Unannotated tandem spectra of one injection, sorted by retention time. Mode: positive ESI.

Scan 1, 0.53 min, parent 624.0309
477.9869:4 540.0040:10 622.0283:100

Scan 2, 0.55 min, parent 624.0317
477.9868:5 540.0045:12 622.0285:100

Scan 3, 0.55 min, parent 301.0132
107.0596:8 108.0677:25 159.0773:7 169.0614:7 184.0728:5 185.0800:61 186.0886:100 187.0911:17 204.0305:21 206.0270:7 219.0414:14 221.0566:58 222.0604:13 223.0550:22

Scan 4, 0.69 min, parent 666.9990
222.0529:6 289.0152:6 351.9660:7 354.6619:6 477.6742:6 477.9851:8 540.0027:7 541.0245:6 563.1375:6 565.1677:7 602.0123:11 622.0244:100 623.0294:23 624.0312:6

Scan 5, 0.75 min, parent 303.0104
107.0598:22 108.0679:32 169.0616:8 184.0727:8 185.0803:63 186.0876:100 187.0903:25 204.0297:19 206.0284:11 219.0427:7 221.0572:53 222.0596:12 223.0543:26 224.0593:6

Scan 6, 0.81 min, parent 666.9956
111.0460:7 224.0457:6 383.0950:6 413.9778:19 457.9883:7 520.0823:8 539.7668:7 540.0070:9 561.6903:6 602.0110:9 602.1012:8 622.0268:100 623.0295:18 626.9946:8

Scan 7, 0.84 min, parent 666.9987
125.9896:7 227.0549:7 330.0531:7 334.8299:7 337.9507:8 361.9728:8 415.9622:9 477.9766:9 540.0076:13 562.0113:8 602.0174:27 622.0250:100 623.0272:21 624.0232:8

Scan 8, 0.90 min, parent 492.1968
170.0483:18 172.0430:89 190.0541:100 208.0641:54 265.1224:41 266.0307:40 283.1307:74 284.0399:53 285.1273:72 301.1419:20 302.0508:46 303.1360:75 379.1136:39 397.1235:34

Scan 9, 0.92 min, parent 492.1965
170.0479:22 172.0430:99 190.0531:100 208.0632:54 265.1213:35 266.0286:37 283.1311:57 284.0394:54 285.1261:84 301.1394:26 302.0507:51 303.1367:80 379.1131:45 397.1257:51

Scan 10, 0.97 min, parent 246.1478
96.0787:6 114.0901:27 133.0638:14 136.0724:100 142.0689:11 151.0743:59 152.0369:21 160.0796:13 170.0474:33 171.0497:6 185.0138:6 188.0590:21 199.1110:7 206.0714:9

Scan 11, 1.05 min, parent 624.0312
477.9873:5 540.0048:12 622.0284:100

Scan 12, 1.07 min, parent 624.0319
477.9875:5 540.0045:12 622.0284:100

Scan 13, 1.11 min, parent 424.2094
152.0373:4 170.0474:7 188.0575:6 198.0423:92 199.0455:7 216.0526:100 217.0557:10 234.0632:31 311.1252:19 329.1369:5

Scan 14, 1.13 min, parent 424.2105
170.0481:11 188.0574:6 198.0423:100 199.0445:7 216.0527:88 217.0554:11 234.0645:30 311.1248:26 312.1276:8 329.1352:9

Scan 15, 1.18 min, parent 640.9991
204.9074:10 232.9865:10 254.0355:14 275.9831:12 288.9816:10 327.0880:10 332.9378:10 455.9773:22 540.0054:11 582.0109:13 602.0195:100 603.0252:14 617.9695:10 637.9688:15

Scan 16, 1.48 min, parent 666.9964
194.1100:9 225.9630:9 274.9701:9 317.0320:10 357.7457:10 413.1938:11 415.9746:9 502.2415:10 540.0049:36 540.9940:9 543.2314:10 602.0079:29 622.0276:100 623.0270:13

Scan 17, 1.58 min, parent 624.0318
477.9869:5 540.0042:15 558.0141:4 622.0287:100

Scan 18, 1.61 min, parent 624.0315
477.9875:6 540.0043:16 558.0139:5 622.0283:100

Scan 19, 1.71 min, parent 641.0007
311.9492:13 319.9957:14 321.9924:12 331.9448:19 334.9430:13 373.9647:18 455.9898:13 518.0010:13 538.0063:15 540.0195:12 562.0112:12 602.0189:100 603.0223:15 604.0319:18

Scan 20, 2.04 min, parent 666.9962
248.0360:11 369.0072:12 477.9811:16 540.0073:22 541.0171:13 541.7412:12 582.0249:10 582.1214:12 602.0161:12 619.4921:11 622.0259:100 622.1072:29 622.1617:13 623.0226:20

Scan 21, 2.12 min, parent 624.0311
477.9866:5 540.0038:11 558.0143:4 622.0285:100

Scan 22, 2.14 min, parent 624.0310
477.9865:5 540.0040:12 558.0145:4 622.0280:100

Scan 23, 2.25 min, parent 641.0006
129.1034:28 136.0623:16 203.0678:12 339.6889:17 348.9134:13 387.2344:13 402.8153:13 472.3028:13 499.7504:12 508.1528:13 545.2816:15 602.0175:100 602.9998:18 603.0413:21

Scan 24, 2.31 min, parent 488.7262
101.0728:17 120.0788:100 141.0994:16 158.0889:16 175.1201:28 177.0988:28 191.1120:18 205.0953:15 255.1418:67 272.1702:16 276.1359:22 326.1745:18 343.2079:29 458.2312:23

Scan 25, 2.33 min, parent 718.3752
129.1019:51 169.0966:51 173.0861:32 213.0861:47 231.0954:31 241.0794:29 259.0885:35 270.1455:29 275.2071:48 298.1378:60 342.1265:100 413.1636:37 443.2885:32 470.2215:30

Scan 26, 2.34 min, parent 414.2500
129.1015:100 136.0769:13 143.1173:14 158.0906:18 168.0755:27 171.1121:33 186.0819:14 187.1061:63 215.1351:20 225.1211:22 230.1488:46 254.1492:19 301.1572:16 315.2030:18

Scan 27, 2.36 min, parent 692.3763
102.0560:29 141.1017:71 169.0969:77 170.0978:25 213.0844:32 240.1317:82 241.0814:37 259.0897:31 311.1691:20 342.1268:100 408.2220:25 413.1643:22 540.0037:21 602.0238:25

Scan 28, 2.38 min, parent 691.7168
141.1001:47 169.0955:86 195.0747:20 213.0854:33 240.1326:91 241.0800:35 259.0895:35 283.1718:22 311.1708:39 342.1271:100 343.1297:21 360.1386:26 413.1620:36 523.2853:22

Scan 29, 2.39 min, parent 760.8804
141.1005:15 169.0954:42 213.0856:15 240.1318:56 241.0804:25 342.1270:100 343.1303:14 360.1357:16 413.1646:65 431.1758:22 444.2444:25 541.2973:12 545.7962:13 612.3290:20

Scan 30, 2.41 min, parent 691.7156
129.1017:42 169.0943:93 213.0858:33 240.1323:58 241.0802:61 275.2027:45 311.1691:50 324.1157:34 342.1296:100 413.1641:36 471.3278:36 477.9939:35 522.2997:40 602.0197:43

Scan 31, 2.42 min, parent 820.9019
169.0959:31 213.0831:29 241.0828:29 298.1383:22 324.1192:35 342.1272:100 413.1635:40 414.1692:22 431.1740:22 472.2734:41 606.3120:19 640.3629:39 739.3495:32 741.4065:21

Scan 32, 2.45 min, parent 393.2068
110.0703:24 120.0781:46 124.0672:19 127.0876:19 129.0627:23 129.1018:37 141.1037:21 143.1156:23 147.1129:24 169.1004:23 224.0966:21 309.1512:23 329.1816:21 393.2085:100

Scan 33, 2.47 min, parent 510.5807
101.0722:19 110.0712:58 136.0742:100 155.0820:24 173.0906:19 175.1165:35 181.1066:22 266.1231:26 287.1320:18 304.1580:30 337.1959:31 417.2412:40 436.2220:18 488.2802:36

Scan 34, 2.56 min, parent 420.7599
129.1020:29 147.1124:41 155.0795:57 166.0859:21 196.1455:20 199.1787:55 203.1443:23 218.1470:34 226.1208:28 256.1254:28 284.1216:100 300.1553:22 355.1589:25 397.2068:30

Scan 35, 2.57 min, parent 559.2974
101.0690:27 156.1007:10 197.1237:28 201.1195:100 202.1226:16 203.1342:15 224.1335:11 229.1139:47 242.1448:19 246.1386:11 313.1789:23 331.1924:13 357.1694:40 358.1744:15

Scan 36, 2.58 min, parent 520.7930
127.0842:100 129.0991:33 147.1099:29 155.0784:97 169.1296:66 197.1237:50 217.0773:48 248.1563:38 252.1282:26 284.1540:44 330.1586:51 395.1843:24 413.1945:67 498.2802:23

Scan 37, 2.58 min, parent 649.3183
114.0501:40 120.0769:35 129.1002:42 157.0933:48 159.0720:32 169.0950:40 186.1251:37 215.1348:37 271.1350:50 328.1513:34 369.1778:32 387.1890:100 430.2031:32 649.3180:55

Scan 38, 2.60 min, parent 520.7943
127.0837:100 129.0987:31 147.1095:20 155.0782:68 169.1292:64 197.1230:33 215.1321:14 217.0785:40 248.1558:37 284.1558:28 298.1346:20 330.1581:25 413.1939:43 498.2808:19

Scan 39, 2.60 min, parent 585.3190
129.0993:54 169.0926:26 185.0513:41 195.0357:15 202.0777:18 212.0612:15 213.0462:22 230.0724:100 230.1454:49 298.1321:20 299.1682:22 300.1845:46 343.1542:23 558.0078:16

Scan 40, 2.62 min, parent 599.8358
127.0855:85 129.1027:85 141.0639:67 155.0802:97 169.0918:58 197.1249:87 198.0842:81 240.0939:42 248.1586:64 284.1570:66 413.1984:100 444.2652:52 492.2883:81 492.7876:42

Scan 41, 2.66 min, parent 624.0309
477.9867:5 540.0037:11 622.0282:100

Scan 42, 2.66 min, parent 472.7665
120.0799:27 143.1167:21 158.0913:27 169.1309:46 171.1120:21 175.1174:23 203.1151:19 231.1095:36 232.1367:22 242.1480:50 259.1764:26 411.2315:23 428.2597:100 429.2593:22

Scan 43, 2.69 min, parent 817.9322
211.1417:26 213.0859:27 241.0783:26 282.1764:38 342.1271:100 343.1323:22 360.1371:27 413.1642:98 431.1765:21 444.2398:32 445.2428:26 602.8491:20 612.3307:52 613.3361:32

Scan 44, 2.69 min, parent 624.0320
477.9869:4 540.0045:10 558.0132:4 622.0286:100

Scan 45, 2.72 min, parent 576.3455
108.0426:11 129.1017:21 130.0502:14 156.0096:100 157.0121:28 157.0960:18 158.0067:43 271.1497:18 285.0182:45 287.0155:98 288.0164:43 289.0145:20 293.1356:23 295.1473:12

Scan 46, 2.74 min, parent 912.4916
140.0141:28 155.0774:39 156.0080:20 252.1316:24 323.2021:22 567.2659:21 622.9426:35 624.9407:100 625.9472:34 626.9399:71 628.9312:22 680.3585:39 793.4362:34 912.4911:45

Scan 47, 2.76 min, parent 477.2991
127.0846:15 129.1005:23 147.1103:24 155.0789:54 199.1769:100 218.1464:21 227.1710:42 256.1273:18 284.1195:73 285.1222:13 300.1521:18 369.2071:21 397.2034:32 398.2049:13

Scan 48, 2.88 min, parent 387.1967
120.0788:25 123.0395:24 125.0233:21 138.0632:19 181.0824:38 183.0630:61 195.0938:19 197.0758:21 198.1242:22 222.1096:28 223.0912:18 255.1198:100 256.1185:30 387.1972:46

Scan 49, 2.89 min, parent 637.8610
129.1037:28 177.1084:22 184.0714:45 199.1432:50 199.1791:39 227.1731:100 229.1518:26 256.1459:21 321.1252:21 331.1053:28 387.2057:27 426.2171:21 431.2029:23 602.0271:25

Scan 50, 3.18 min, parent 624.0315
477.9871:4 540.0041:11 558.0141:4 622.0283:100

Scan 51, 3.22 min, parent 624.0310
477.9862:5 540.0038:12 622.0284:100

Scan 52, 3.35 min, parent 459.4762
110.0665:27 120.0812:23 129.1005:35 133.0635:100 134.0651:22 136.0777:40 139.0073:20 163.0411:31 192.1003:32 233.1216:23 235.1220:28 237.1221:55 282.1148:21 283.1387:20

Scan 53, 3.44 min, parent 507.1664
105.0698:14 133.0639:91 134.0669:12 151.0735:9 189.0203:74 207.0302:86 208.0338:14 225.0416:100 243.0521:84 282.0686:20 283.0706:13 339.0872:29 357.0988:28 375.1102:29

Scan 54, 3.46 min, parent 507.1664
133.0629:23 189.0204:21 207.0308:44 225.0422:58 226.0468:18 243.0510:33 265.1375:13 266.1717:100 295.1472:13 318.1614:14 339.0844:20 357.0979:29 375.1079:27 504.2572:14

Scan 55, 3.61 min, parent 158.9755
81.9692:8 89.0371:15 96.9810:7 98.9988:15 100.0568:9 122.9980:56 124.0061:14 124.9977:8 132.9580:22 132.9829:11 133.9612:7 134.9561:21 142.0232:8 158.9753:100

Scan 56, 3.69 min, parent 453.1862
95.0857:10 102.0591:9 121.1028:9 129.0653:9 136.0445:9 197.0458:9 230.1086:10 237.1787:9 264.0909:9 311.1424:10 323.1350:14 340.0959:10 353.1293:9 453.1857:100

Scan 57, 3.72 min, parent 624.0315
477.9870:5 540.0040:13 622.0284:100

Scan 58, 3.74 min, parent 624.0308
477.9872:5 540.0037:12 558.0137:4 622.0283:100

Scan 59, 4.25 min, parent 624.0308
477.9870:4 540.0043:11 558.0135:4 622.0287:100

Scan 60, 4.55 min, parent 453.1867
105.0722:9 107.0855:16 107.9677:10 123.0799:9 129.1024:9 239.1564:11 273.1308:9 316.0385:10 323.2312:9 353.1851:10 359.3268:11 367.2336:9 402.2990:9 453.1843:100

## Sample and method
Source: Homo sapiens
Acquired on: maXis
Run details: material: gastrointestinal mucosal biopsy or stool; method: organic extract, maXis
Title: Human dataset
Keywords: Human, Gastrointestinal tract
